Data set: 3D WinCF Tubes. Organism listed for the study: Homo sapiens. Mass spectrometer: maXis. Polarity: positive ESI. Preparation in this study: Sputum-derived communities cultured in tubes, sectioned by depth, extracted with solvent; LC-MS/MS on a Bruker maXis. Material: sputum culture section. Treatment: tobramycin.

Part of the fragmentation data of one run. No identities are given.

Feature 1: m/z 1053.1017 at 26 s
(922.0126 100); (136.0589 32); (190.0083 30);
(923.0061 21); (132.1041 10); (214.0668 9);
(226.0728 8); (924.0187 8); (444.2067 8);
(703.3995 7); (922.1192 7); (147.1100 7);
(129.0535 7); (153.9902 7); (121.0648 6);
(137.0574 6); (257.9861 6); (192.0164 5)

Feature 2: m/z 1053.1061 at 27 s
(922.0078 100); (923.0074 33); (136.0610 14);
(190.0104 9); (191.0165 9); (112.8914 6);
(812.0104 6); (138.0870 5); (154.0244 5);
(132.0980 5); (174.9976 4); (924.0048 4)

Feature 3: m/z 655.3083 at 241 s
(203.1009 100); (204.1022 22); (187.1397 20);
(215.1357 20); (173.1282 19); (132.0980 18);
(245.1818 16); (341.1765 15); (302.1701 14);
(234.1612 13); (490.7626 13); (129.1009 12);
(331.1769 12); (86.0929 12); (218.7781 12);
(120.0793 11); (169.1029 11); (244.1268 11);
(245.0844 11); (260.1920 11); (397.2022 11);
(447.1866 11)

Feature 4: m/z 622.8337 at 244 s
(215.1356 100); (219.1449 27); (220.1512 26);
(129.1043 20); (247.1381 19); (302.1696 17);
(171.1095 17); (242.1495 15); (263.0902 15);
(421.7442 14); (146.0990 14); (462.7081 14);
(538.5956 14); (120.0794 14); (234.1488 14);
(508.7531 14); (165.0501 14); (103.9352 13);
(136.0725 13); (270.1733 13); (438.2420 13);
(133.0756 13)

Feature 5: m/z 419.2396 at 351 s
(419.2398 100); (316.9058 17); (378.3167 15);
(203.8636 15); (143.9828 15); (337.2186 15);
(370.2828 14); (132.0928 14); (103.0313 13);
(290.9922 13); (326.1673 13); (212.9863 12);
(335.1993 12); (164.9436 12); (202.1048 12);
(218.0055 12); (108.0467 11); (303.0023 11);
(397.1308 11); (363.1833 10); (214.1018 10);
(268.1299 10)

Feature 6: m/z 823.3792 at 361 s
(437.1934 100); (438.1973 57); (407.2474 19);
(192.2193 15); (259.9454 13); (307.7444 13);
(411.3390 13); (413.2937 13); (210.9809 13);
(556.9125 12); (680.0061 12); (747.2036 12);
(213.0911 12); (362.9490 12); (388.1977 12);
(635.3052 12); (705.5482 12); (102.0491 11);
(391.1682 11); (152.1435 11); (202.0090 11);
(411.1576 11)

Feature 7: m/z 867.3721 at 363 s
(453.1665 100); (454.1703 30); (455.1687 11);
(437.1922 5); (453.2456 4)

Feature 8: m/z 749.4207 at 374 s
(437.1876 100); (438.1996 23); (453.1725 18);
(335.2133 16); (606.5593 12); (177.0685 10);
(393.8851 10); (184.0768 10); (462.1868 9);
(468.1935 9); (262.0132 9); (187.0155 9);
(127.0560 9); (445.0326 8); (674.9914 8);
(108.0942 8); (385.9289 8); (689.0493 8);
(240.2012 8); (416.2126 8); (134.9988 8);
(603.2030 8)

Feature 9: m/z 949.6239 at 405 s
(496.3393 100); (497.3412 24); (498.3397 13);
(104.1039 6); (518.3218 6); (184.0693 6);
(478.3322 4)

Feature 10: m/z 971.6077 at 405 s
(518.3214 100); (496.3413 28); (519.3271 26);
(459.2479 17); (104.1047 11); (520.3278 8);
(497.3377 6); (461.2733 6); (518.4757 5);
(418.8759 5); (559.3214 5); (818.4022 5);
(521.3176 4); (117.0610 4); (519.1129 4);
(540.3049 4); (926.5279 4); (726.5531 4);
(518.2630 4); (739.5614 4); (496.1719 4);
(462.0763 4)

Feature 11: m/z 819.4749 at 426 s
(421.2322 100); (184.0705 33); (422.2343 21);
(185.0743 12); (321.1432 9); (423.2416 5);
(645.3052 4); (601.1600 4); (299.1623 4);
(176.0630 4); (424.2390 3); (377.8263 3);
(589.5292 3); (205.0890 3)

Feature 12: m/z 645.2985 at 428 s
(465.2357 100); (286.9899 42); (645.2972 38);
(466.2368 23); (142.0502 13); (265.1375 12);
(146.9776 12); (525.1691 12); (185.0257 12);
(315.1649 11); (341.3059 11); (175.0957 11);
(351.1437 11); (333.0922 11); (477.1313 11);
(220.0386 11); (287.0352 11); (560.3270 11);
(479.9143 10); (642.4045 10); (365.1294 10);
(143.0565 10)

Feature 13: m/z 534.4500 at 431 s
(242.2803 100); (243.2832 13); (138.0952 10);
(304.0690 10); (298.1842 10); (87.0955 10);
(271.2082 10); (396.2162 10); (224.1532 9);
(363.1544 9); (445.1794 9); (119.0848 9);
(302.2415 8); (98.9817 8); (176.0595 8);
(156.0793 8); (394.1061 8); (127.1053 8);
(281.1381 8); (302.1332 8); (310.7502 8);
(279.1817 8)

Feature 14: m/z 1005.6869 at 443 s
(524.3707 100); (525.3743 35); (526.2847 31);
(184.0675 12); (527.2874 9); (482.3221 8);
(215.1477 5); (524.4402 5); (506.3658 5);
(546.3475 5); (341.3061 5); (104.1032 4);
(547.3691 4); (507.3578 4); (725.5411 3);
(333.2520 3); (461.2598 3); (879.4890 3);
(396.1496 3); (524.4861 3)

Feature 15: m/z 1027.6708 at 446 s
(546.3531 100); (547.3504 42); (104.1023 19);
(548.3826 8); (483.3216 6); (995.6928 5);
(361.3262 5); (425.3494 5); (1022.4723 5);
(299.1707 5); (184.0698 5); (422.1740 5);
(504.2963 5); (368.7817 5); (525.4426 4);
(831.6319 4); (453.3498 4); (726.5684 4);
(899.4703 4); (905.5137 4); (604.3128 4);
(666.5031 4)

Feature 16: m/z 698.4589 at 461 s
(184.0713 100); (555.3888 15); (121.0585 15);
(207.0587 13); (143.0137 13); (378.2862 13);
(104.1036 12); (246.1158 12); (319.2247 12);
(272.1620 11); (185.0751 11); (216.0787 11);
(134.0237 11); (411.2784 11); (147.1174 11);
(519.3815 11); (534.9445 11); (175.0983 11);
(177.1190 10); (181.0882 10); (328.9114 10);
(607.5078 10)

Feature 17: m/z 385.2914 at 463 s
(385.2938 100); (324.3239 32); (155.0010 12);
(246.8616 9); (125.0608 9); (202.1050 9);
(264.2669 8); (95.0793 8); (105.0713 8);
(153.0815 8); (234.1310 8); (254.1450 8);
(149.0720 8); (383.0370 8); (153.0471 7);
(184.0750 7); (325.3273 7); (337.2955 7);
(95.0445 7); (115.8938 7); (152.0061 7);
(271.1724 7)

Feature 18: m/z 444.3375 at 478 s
(444.3377 100); (84.0741 12); (167.0465 10);
(213.1084 10); (354.9459 10); (145.0464 10);
(225.1843 10); (364.3021 9); (385.2579 9);
(319.8963 9); (171.0188 8); (210.0867 8);
(395.2123 8); (123.0769 8); (387.9391 8);
(416.3005 8); (202.1107 8); (258.0355 7);
(442.0983 7); (196.2028 7); (198.0869 7);
(333.1465 7)

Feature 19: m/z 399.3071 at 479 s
(399.3078 100); (211.2233 12); (366.3991 11);
(216.1779 11); (82.0593 10); (377.0805 9);
(161.1364 9); (363.7898 9); (130.0605 8);
(116.0350 8); (272.9822 8); (125.0007 8);
(184.0425 8); (107.0530 8); (213.0705 8);
(86.0929 7); (328.2949 7); (120.0805 7);
(288.1238 7); (256.2979 7); (100.0507 7);
(147.0401 7)

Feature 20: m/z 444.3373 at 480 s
(444.3333 100); (168.1710 15); (303.0232 15);
(308.9623 14); (185.0850 13); (264.1315 13);
(347.1615 13); (117.0716 12); (159.0362 12);
(340.2260 12); (399.1855 12); (154.9366 12);
(176.0622 11); (204.0198 11); (107.1065 11);
(301.1299 11); (186.1466 10); (236.1671 10);
(255.2044 10); (308.2045 10); (359.0094 10);
(184.0803 10)

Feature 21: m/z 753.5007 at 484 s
(388.2446 100); (184.0709 41); (389.2480 25);
(194.1158 5); (229.1571 5); (186.0727 5);
(217.9059 5); (343.3020 5); (190.9095 4);
(276.1283 4); (160.0457 4); (266.2585 4);
(155.1075 4); (369.0257 4); (613.5439 4);
(390.2584 4); (86.0948 4); (333.2880 4);
(282.2756 4); (749.4833 4); (271.1495 4);
(349.1498 4)

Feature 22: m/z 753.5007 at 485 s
(184.0707 100); (388.2450 94); (185.0771 19);
(124.0846 16); (665.2463 14); (264.2643 13);
(421.2758 13); (554.3120 12); (400.3705 12);
(284.2301 12); (172.1255 11); (477.3355 11);
(496.3464 11); (173.0108 10); (186.0779 10);
(204.0825 10); (369.3468 10); (437.2135 10);
(483.2441 10); (621.3933 10); (695.5307 10);
(316.2696 10)

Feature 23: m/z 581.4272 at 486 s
(302.2066 100); (321.3129 23); (396.3572 21);
(303.2102 20); (184.0702 15); (135.1354 15);
(302.1351 12); (400.3787 12); (174.0269 12);
(179.1754 12); (255.1604 12); (302.2476 11);
(224.1536 11); (95.0830 11); (165.1558 11);
(293.1569 11); (155.0062 10); (151.0887 10);
(324.0342 10); (373.1772 10); (175.1326 10);
(285.8513 10)

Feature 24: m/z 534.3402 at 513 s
(534.3397 100); (422.2127 27); (414.4775 9);
(229.1904 9); (421.9166 9); (352.1166 9);
(126.0498 8); (271.1728 8); (150.0884 8);
(171.0865 8); (103.1202 8); (368.2016 8);
(154.0621 8); (336.1503 8); (407.3311 7);
(249.9541 7); (532.3776 7); (149.0503 7);
(166.1613 7); (219.1771 7); (367.1610 7);
(119.0828 7)

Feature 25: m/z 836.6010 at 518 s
(184.0710 100); (185.0748 17); (818.5908 11);
(836.5945 10); (780.5540 6); (678.4690 6);
(652.5948 6); (86.0930 5); (819.5953 5);
(185.1069 5); (679.4632 4); (421.2565 4);
(575.4988 4); (832.5724 4); (776.5774 4);
(207.0581 4); (654.6180 3); (186.0782 3);
(650.5201 3); (433.8078 3); (833.5721 3)

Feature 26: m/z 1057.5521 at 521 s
(421.2553 100); (422.2574 29); (423.2675 15);
(227.1277 9); (462.3159 8); (102.0571 7);
(726.5627 7); (506.3494 6); (638.2834 6);
(125.0653 6); (461.2863 6); (339.2536 6);
(300.1135 6); (419.3622 6); (832.4920 6);
(421.3509 6); (729.5786 6); (419.3208 6);
(264.1933 5); (416.2521 5); (615.4268 5);
(423.3365 5)

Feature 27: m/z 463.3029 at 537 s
(463.3054 100); (351.1766 50); (352.1753 18);
(239.0503 12); (333.1640 12); (313.3034 9);
(156.0100 8); (221.0423 7); (421.3696 7);
(237.1092 6); (163.1082 6); (182.0555 6);
(183.0533 6); (217.1964 6); (133.0785 6);
(240.0524 6); (199.0492 6); (143.0851 6);
(369.3926 6); (179.0689 6); (190.1633 6);
(223.1783 6)

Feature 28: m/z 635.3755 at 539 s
(635.3761 100); (632.4077 71); (633.4122 54);
(575.3523 48); (184.0706 46); (463.2318 41);
(460.2621 28); (251.0904 22); (576.3690 19);
(269.0957 18); (403.2114 18); (572.3895 18);
(464.2255 17); (463.2992 16); (464.2624 16);
(520.2827 14); (264.2675 14); (573.3925 13);
(523.2466 13); (632.4885 13); (290.1316 11);
(515.3336 11)

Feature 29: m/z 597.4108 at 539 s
(292.1544 100); (246.1472 100); (366.2270 51);
(228.1355 39); (274.1424 28); (367.2211 27);
(201.1228 25); (293.1569 24); (254.1007 24);
(150.1298 23); (294.1591 22); (219.1351 21);
(256.1320 21); (275.1471 19); (200.1373 19);
(310.1924 18); (335.1989 18); (136.0728 17);
(247.1353 17); (145.0574 17); (256.1662 17);
(265.1903 17)

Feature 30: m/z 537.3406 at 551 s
(537.3381 100); (213.0737 50); (236.1267 46);
(535.3247 45); (522.5158 42); (425.2102 36);
(282.2755 33); (168.0683 32); (237.1309 23);
(426.2129 21); (214.0831 21); (266.2814 20);
(139.0675 19); (423.1964 19); (199.0563 17);
(397.3629 17); (126.0701 17); (208.1294 17);
(133.1004 17); (148.1103 16); (207.0954 16);
(298.2811 16)

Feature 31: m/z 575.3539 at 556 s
(575.3550 100); (251.0862 42); (205.0871 28);
(403.2059 24); (233.0735 23); (573.4212 21);
(515.3373 21); (269.1003 17); (413.4260 16);
(464.2524 16); (463.2340 16); (461.2650 15);
(234.0764 14); (350.1635 14); (572.5479 14);
(212.0886 13); (223.0943 13); (227.1246 13);
(242.1032 13); (179.1035 13); (291.0927 13);
(516.3431 13)

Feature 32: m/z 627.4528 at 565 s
(308.1490 100); (251.0874 61); (309.1524 38);
(290.1410 34); (266.1363 29); (234.1478 24);
(325.1606 23); (205.0848 23); (269.1021 23);
(233.0795 20); (439.3153 20); (288.1278 19);
(209.0836 19); (101.0656 18); (364.2122 17);
(215.0691 16); (456.2901 16); (262.1446 15);
(216.1386 14); (252.1559 14); (126.0544 14);
(245.1720 13)

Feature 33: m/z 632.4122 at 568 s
(632.4110 100); (630.4104 46); (251.0896 33);
(211.0940 28); (629.4212 27); (572.3935 22);
(233.0819 22); (269.0994 18); (87.0412 18);
(294.1744 18); (216.1431 17); (420.2606 17);
(308.1510 16); (293.1718 15); (262.1391 15);
(216.0964 15); (344.1780 14); (518.2819 14);
(207.0982 14); (205.0837 13); (223.0920 13);
(303.1655 13)

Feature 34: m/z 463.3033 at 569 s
(463.3017 100); (351.1761 37); (142.0569 12);
(183.0500 11); (113.0562 11); (141.0527 9);
(295.1125 7); (352.1817 6); (461.4017 6);
(353.1876 6); (460.4031 6); (277.0985 5);
(105.0653 5); (278.1203 5); (376.2324 5);
(110.0626 5); (104.1037 4); (182.0511 4);
(234.1281 4); (143.0590 4); (157.0447 4);
(445.4109 4)

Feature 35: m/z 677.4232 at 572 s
(677.4213 100); (495.2638 37); (617.3970 34);
(505.2746 33); (607.3833 26); (548.4080 24);
(551.3264 23); (674.4569 19); (208.1036 15);
(101.0688 15); (96.0862 13); (259.1163 13);
(675.4344 12); (496.2728 12); (111.1142 11);
(505.3784 11); (204.1139 11); (239.2293 11);
(352.1469 11); (246.1473 11); (490.3923 11);
(310.1205 11)

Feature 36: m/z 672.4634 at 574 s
(279.0837 100); (670.4294 34); (235.0917 33);
(297.0970 32); (207.1004 23); (261.0679 23);
(336.1437 19); (298.1054 17); (353.1561 16);
(246.1451 16); (498.2824 16); (282.1280 15);
(208.1006 14); (280.0909 13); (211.1369 12);
(446.1939 12); (610.4038 12); (217.0873 12);
(611.4067 12); (281.1519 11); (670.5701 11);
(463.2995 11)

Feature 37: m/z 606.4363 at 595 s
(276.1575 100); (322.1644 70); (258.1488 64);
(336.1786 64); (235.1313 47); (606.4382 45);
(434.2885 40); (277.1663 32); (365.1759 32);
(364.1726 31); (305.1558 24); (279.1329 20);
(323.1718 20); (337.1826 20); (149.0963 19);
(382.1825 19); (217.1207 19); (189.1261 17);
(161.1015 16); (494.3103 13); (137.0976 13);
(190.1211 12)

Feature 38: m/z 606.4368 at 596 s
(434.2887 100); (276.1583 79); (258.1469 68);
(336.1792 60); (322.1670 39); (606.4382 37);
(304.1603 35); (279.1322 34); (189.1277 32);
(190.1229 28); (364.1776 27); (337.1826 20);
(365.1751 19); (604.4183 18); (253.1448 18);
(295.1786 17); (173.1294 17); (318.1674 17);
(217.1197 16); (259.1508 16); (275.2206 16);
(277.1594 15)

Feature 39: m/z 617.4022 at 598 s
(617.4016 100); (505.2755 42); (615.5811 27);
(393.1550 16); (146.9777 12); (615.4039 12);
(506.2847 11); (87.0363 9); (252.2663 9);
(117.0890 8); (563.3721 8); (345.7745 8);
(425.2756 8); (125.1298 8); (205.1938 8);
(250.1773 8); (115.0693 7); (125.0920 7);
(187.0675 7); (233.1740 7); (281.0959 7);
(375.1419 7)

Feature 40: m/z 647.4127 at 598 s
(647.4101 100); (264.2674 55); (281.1373 46);
(263.1291 28); (282.2797 19); (587.3858 18);
(588.3994 18); (475.2686 16); (81.0702 15);
(236.1403 15); (645.4644 15); (535.2891 14);
(299.1524 13); (335.2799 13); (267.9546 13);
(363.1486 13); (282.1437 13); (232.9191 12);
(375.2960 12); (181.0910 12); (283.1353 12);
(215.0486 11)

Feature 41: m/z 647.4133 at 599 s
(647.4112 100); (264.2658 64); (235.1313 49);
(263.1259 46); (281.1392 35); (587.3884 25);
(264.1299 24); (265.2733 20); (329.1834 20);
(279.1326 19); (217.1238 18); (252.2654 18);
(121.1002 17); (486.3537 17); (535.2827 15);
(175.1090 15); (282.1362 15); (581.3979 14);
(282.2782 14); (477.2734 14); (95.0834 13);
(589.4002 13)

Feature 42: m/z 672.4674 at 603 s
(279.0843 100); (239.0907 51); (297.0981 34);
(353.1582 33); (237.0724 31); (233.0784 30);
(235.0992 24); (177.0905 22); (336.1407 21);
(133.0841 20); (251.0890 20); (341.1242 19);
(191.0634 19); (221.0795 19); (211.0932 18);
(244.1322 18); (319.1538 18); (323.1551 18);
(289.1400 17); (205.0876 17); (290.1418 17);
(157.1019 16)

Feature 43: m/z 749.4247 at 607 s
(184.0712 100); (415.1750 27); (605.5490 23);
(528.3024 22); (527.2975 20); (747.5736 13);
(606.5571 13); (416.1836 12); (185.0748 11);
(472.2442 10); (607.5701 10); (675.3578 10);
(529.3002 8); (147.1127 8); (746.5026 8);
(127.1213 8); (362.2527 7); (676.3443 7);
(86.0912 7); (385.2739 7); (605.4229 7);
(162.1096 7)

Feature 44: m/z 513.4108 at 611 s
(513.4127 100); (177.0872 17); (181.0453 17);
(89.0582 16); (157.0943 15); (236.1274 15);
(510.5533 15); (105.0672 15); (135.0751 15);
(310.2005 14); (233.1586 14); (355.3353 13);
(166.1125 13); (109.0595 13); (310.3021 13);
(230.2175 13); (397.3672 13); (153.0495 12);
(205.1636 12); (86.0911 12); (132.0995 12);
(211.1252 12)

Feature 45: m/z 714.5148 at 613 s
(184.0713 100); (325.0898 38); (577.5135 37);
(261.0742 27); (575.5071 27); (307.0866 24);
(712.4708 22); (267.0875 21); (325.1617 20);
(381.1548 19); (437.2083 17); (233.0760 17);
(175.1457 17); (263.1196 17); (251.0948 16);
(279.0822 16); (219.0637 15); (363.1536 15);
(263.0827 13); (269.1021 13); (248.1159 13);
(308.0831 13)

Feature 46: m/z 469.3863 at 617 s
(469.3846 100); (323.3486 29); (326.3103 18);
(388.2609 18); (427.3775 18); (322.3483 17);
(270.2604 15); (369.3587 15); (280.2896 13);
(425.4277 13); (232.1100 12); (256.1172 12);
(184.0726 12); (425.3635 12); (302.2285 12);
(327.3093 12); (133.0981 11); (328.2993 11);
(466.4372 11); (242.1870 11); (112.1013 11);
(368.3492 11)

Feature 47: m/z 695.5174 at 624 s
(320.1480 100); (321.1520 34); (692.4644 13);
(274.1474 13); (302.1372 12); (292.1552 12);
(632.4511 11); (256.1338 8); (376.2100 8);
(394.2225 8); (303.1390 7); (284.1325 6);
(506.3478 6); (377.2173 6); (693.4717 6);
(691.4496 6); (251.0896 6); (232.1367 5);
(610.4669 5); (634.4573 5); (246.1473 5);
(183.0622 5)

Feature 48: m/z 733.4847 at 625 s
(184.0717 100); (733.4878 94); (561.3392 35);
(730.5185 25); (562.3394 17); (673.4529 15);
(297.0979 12); (731.5726 11); (589.5199 11);
(575.5119 11); (590.5493 11); (729.5298 10);
(617.5142 10); (185.0734 9); (252.1082 9);
(183.9321 9); (590.5329 9); (241.0742 8);
(591.5314 8); (605.4760 8); (161.0910 8);
(261.0683 8)

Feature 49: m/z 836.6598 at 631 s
(836.6555 100); (780.5574 20); (721.4781 18);
(834.5326 17); (242.2806 17); (614.4351 17);
(833.5287 16); (184.0737 15); (146.9799 13);
(225.1633 12); (834.6374 12); (597.4823 11);
(423.8333 11); (669.4202 11); (832.5443 11);
(286.1701 10); (212.0967 10); (601.4177 10);
(697.6060 10); (331.2080 10); (86.0929 10);
(250.1990 9)

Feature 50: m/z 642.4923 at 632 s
(253.0677 100); (181.0470 35); (163.0740 25);
(235.0571 22); (207.0622 18); (209.0786 15);
(181.0837 10); (254.0708 9); (161.0560 8);
(133.0841 7); (467.3664 7); (135.0784 6);
(182.0508 6); (153.0540 5); (180.9972 5);
(640.5969 5); (132.9763 5); (271.0787 5);
(150.0615 5); (294.1389 5); (107.0798 4);
(161.0885 4)

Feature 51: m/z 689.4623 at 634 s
(689.4603 100); (687.4808 41); (101.0655 23);
(686.4670 22); (309.1300 21); (549.4753 19);
(235.1340 15); (113.0926 14); (192.1119 13);
(184.0752 13); (196.1111 13); (264.1567 13);
(119.0633 12); (175.0905 12); (627.2744 12);
(240.1432 12); (242.1528 12); (262.0652 12);
(269.1339 12); (577.3414 12); (231.1417 11);
(310.3095 11)

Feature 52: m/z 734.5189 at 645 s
(184.0710 100); (734.5167 62); (181.0467 28);
(302.1349 17); (185.0734 16); (492.3304 14);
(163.1134 12); (591.5000 12); (673.4615 12);
(671.4802 11); (183.8029 11); (261.0749 10);
(272.1589 10); (376.1694 10); (424.2596 10);
(608.7286 10); (529.3641 10); (271.0815 10);
(124.9942 10); (253.0680 10); (184.0186 10);
(368.1216 10)

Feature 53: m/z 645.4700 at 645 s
(645.4735 100); (164.1585 20); (83.0819 18);
(341.2979 17); (143.1042 16); (177.1112 16);
(158.1077 15); (323.2908 15); (159.1041 15);
(411.3633 14); (183.0598 14); (193.1189 14);
(181.0448 14); (161.1290 13); (184.0617 13);
(207.0695 13); (250.2088 13); (355.2008 13);
(404.3460 13); (361.2809 13); (510.3517 13);
(518.0597 13)

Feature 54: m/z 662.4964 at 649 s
(662.4975 100); (553.3616 33); (550.3744 32);
(552.3482 32); (660.6570 32); (438.2372 24);
(316.1958 22); (362.1901 22); (440.2335 21);
(306.1950 17); (660.2883 16); (133.0787 16);
(550.2858 16); (311.3030 15); (551.3731 15);
(154.0919 15); (324.1518 15); (385.1494 15);
(188.0995 15); (227.1039 14); (143.1067 14);
(242.1255 14)

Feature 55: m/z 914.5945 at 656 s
(914.5949 100); (351.1085 23); (378.1886 21);
(855.5993 18); (419.1807 15); (912.6652 15);
(911.7249 15); (911.6126 14); (550.3386 13);
(295.1067 13); (533.3458 13); (548.3080 13);
(727.4376 13); (833.4899 13); (407.1768 13);
(493.0586 12); (724.4811 12); (730.9697 12);
(912.6226 12); (780.5423 12); (438.0201 11);
(352.1054 11)

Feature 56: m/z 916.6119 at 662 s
(916.6116 100); (914.5946 67); (381.1518 34);
(378.1946 25); (321.1307 23); (914.7335 23);
(914.6658 17); (287.1160 16); (884.5148 15);
(418.1927 15); (303.1861 14); (780.5442 14);
(248.2096 14); (749.5253 14); (859.5091 13);
(572.3958 13); (839.4919 13); (331.2333 13);
(351.1086 13); (912.7429 13); (664.4515 12);
(452.2075 12)

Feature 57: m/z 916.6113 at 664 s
(916.6130 100); (914.5932 97); (782.5385 31);
(780.5513 31); (407.1761 28); (321.1302 17);
(856.5775 17); (307.1365 15); (201.1253 15);
(855.5863 15); (912.6319 15); (134.9826 14);
(338.2633 13); (721.5027 13); (434.2293 13);
(914.7320 13); (115.0776 12); (631.4891 12);
(911.7195 12); (425.1981 12); (474.2406 12);
(604.4728 12)

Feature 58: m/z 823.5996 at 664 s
(334.1619 100); (374.1590 59); (448.2301 28);
(392.1701 21); (352.1761 21); (375.1620 18);
(449.2371 16); (302.1773 15); (332.1479 14);
(323.1183 13); (353.1858 13); (821.5246 13);
(356.1463 12); (820.5396 12); (393.1731 12);
(314.1319 12); (305.1548 12); (431.2065 12);
(110.0686 11); (725.5484 11); (283.1178 11);
(335.1696 10)

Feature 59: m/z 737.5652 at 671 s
(308.1464 100); (251.0902 56); (306.1304 45);
(181.0496 34); (290.1347 32); (348.1447 25);
(302.1395 25); (184.0712 22); (404.2104 20);
(258.1430 20); (735.5024 18); (269.1010 18);
(734.4830 17); (280.1562 16); (286.1390 15);
(288.1179 15); (310.1540 14); (244.1249 14);
(438.2743 14); (735.4861 13); (422.2154 13);
(309.1522 12)

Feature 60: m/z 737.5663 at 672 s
(308.1476 100); (348.1429 53); (251.0891 35);
(306.1334 30); (302.1375 21); (184.0703 20);
(404.2018 20); (304.1523 20); (735.4990 18);
(216.1366 18); (269.1024 16); (205.0847 16);
(280.1501 15); (288.1208 15); (381.2257 14);
(181.0467 14); (234.1474 13); (239.0876 12);
(290.1470 12); (326.1599 12); (309.1508 11);
(330.1259 11)
